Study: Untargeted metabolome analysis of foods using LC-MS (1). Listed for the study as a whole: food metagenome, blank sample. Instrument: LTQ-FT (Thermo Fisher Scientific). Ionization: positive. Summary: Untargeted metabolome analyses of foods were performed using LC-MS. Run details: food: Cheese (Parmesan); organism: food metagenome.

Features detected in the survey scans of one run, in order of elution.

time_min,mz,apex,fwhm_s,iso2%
40.98,737.621,7.8e5,12,-
40.98,614.851,7.1e5,12,-
40.98,615.520,5.8e5,12,-
40.98,527.302,3.1e5,10,-
40.98,527.589,2.7e5,16,-
41.01,737.821,1.3e6,14,-
41.01,738.222,1.2e6,16,-
41.01,738.423,5.4e5,14,-
41.01,513.775,4.7e5,12,-
41.01,922.025,4.4e5,14,-
41.01,922.276,4.1e5,14,-
41.06,783.411,1.3e6,11,-
41.16,766.838,3.9e5,12,-
41.19,893.975,1.2e6,14,-
41.19,893.809,8.1e5,12,-
41.19,766.408,7.3e5,14,-
41.19,766.695,6.4e5,14,-
41.19,766.265,4.6e5,16,-
41.19,1072.771,3.4e5,14,-
41.19,490.285,3.2e5,11,-
41.21,766.551,8.3e5,14,-
41.21,1072.570,3.2e5,12,-
41.27,1020.561,2.7e5,12,-
41.33,520.792,8.6e5,10,-
41.33,780.435,3.2e5,12,-
41.36,624.749,1.2e6,10,-
41.36,624.949,1.2e6,10,-
41.36,625.150,9.1e5,10,-
41.36,624.549,6.2e5,12,-
41.36,520.959,6.1e5,12,-
41.36,780.685,5.8e5,10,-
41.36,625.350,4.4e5,10,-
41.36,520.625,3.7e5,12,-
41.36,740.345,2.8e5,10,-
41.36,781.187,2.7e5,12,-
41.39,462.272,3.2e5,10,-
41.45,642.693,3.8e5,9,-
41.48,711.835,6.1e5,12,-
41.53,603.797,1.1e6,12,-
41.53,983.553,7.3e5,14,-
41.53,819.126,5.5e5,14,-
41.56,702.395,1.4e6,14,-
41.56,702.824,1.3e6,14,-
41.56,983.352,9.7e5,14,-
41.56,702.967,7.6e5,12,-
41.56,615.097,6.7e5,14,-
41.56,702.252,4.2e5,15,-
41.59,983.152,1.1e6,14,-
41.59,614.971,8.2e5,12,-
41.59,982.952,7.4e5,12,-
41.59,614.846,7.3e5,15,-
41.59,614.720,5.4e5,10,-
41.59,983.753,3.6e5,12,-
41.59,703.111,3.6e5,17,-
41.65,662.382,8.0e5,13,-
41.65,831.276,5.3e5,16,-
41.65,838.632,4.4e5,8,-
41.65,827.476,3.1e5,14,-
41.65,997.530,2.9e5,17,-
41.67,662.181,7.8e5,11,-
41.67,830.942,7.7e5,12,-
41.67,661.980,5.9e5,9,-
41.67,662.582,5.4e5,11,-
41.67,551.985,4.7e5,11,-
41.67,997.130,3.7e5,11,-
41.67,997.330,3.5e5,14,-
41.67,996.730,2.9e5,15,-
41.70,552.152,5.7e5,11,-
41.70,712.665,4.0e5,9,-
41.70,777.275,3.0e5,14,-
41.70,711.875,2.9e5,6,-
41.72,905.477,1.3e6,14,-
41.72,1106.808,8.7e5,12,-
41.72,1106.920,8.0e5,10,-
41.72,766.559,7.9e5,14,-
41.72,1245.157,6.5e5,15,-
41.72,830.775,6.3e5,11,-
41.72,711.733,6.0e5,15,-
41.72,995.626,5.8e5,15,41
41.72,830.523,5.5e5,17,-
41.72,766.714,4.7e5,14,-
41.72,664.418,2.7e5,17,-
41.72,664.484,2.6e5,12,-
41.72,664.285,2.6e5,18,-
41.75,1106.696,1.4e6,14,-
41.75,766.405,1.3e6,12,-
41.75,829.938,1.2e6,15,-
41.75,766.251,1.0e6,14,-
41.75,439.292,8.1e5,27,-
41.75,711.590,7.4e5,14,-
41.75,766.096,5.9e5,15,-
41.75,829.854,5.8e5,10,-
41.75,905.843,5.3e5,15,-
41.75,831.609,4.3e5,11,-
41.75,1107.029,4.3e5,18,-
41.75,711.948,4.1e5,17,-
41.75,905.114,3.6e5,17,-
41.77,905.568,1.5e6,12,-
41.77,995.827,1.5e6,7,-
41.77,1244.533,1.5e6,15,-
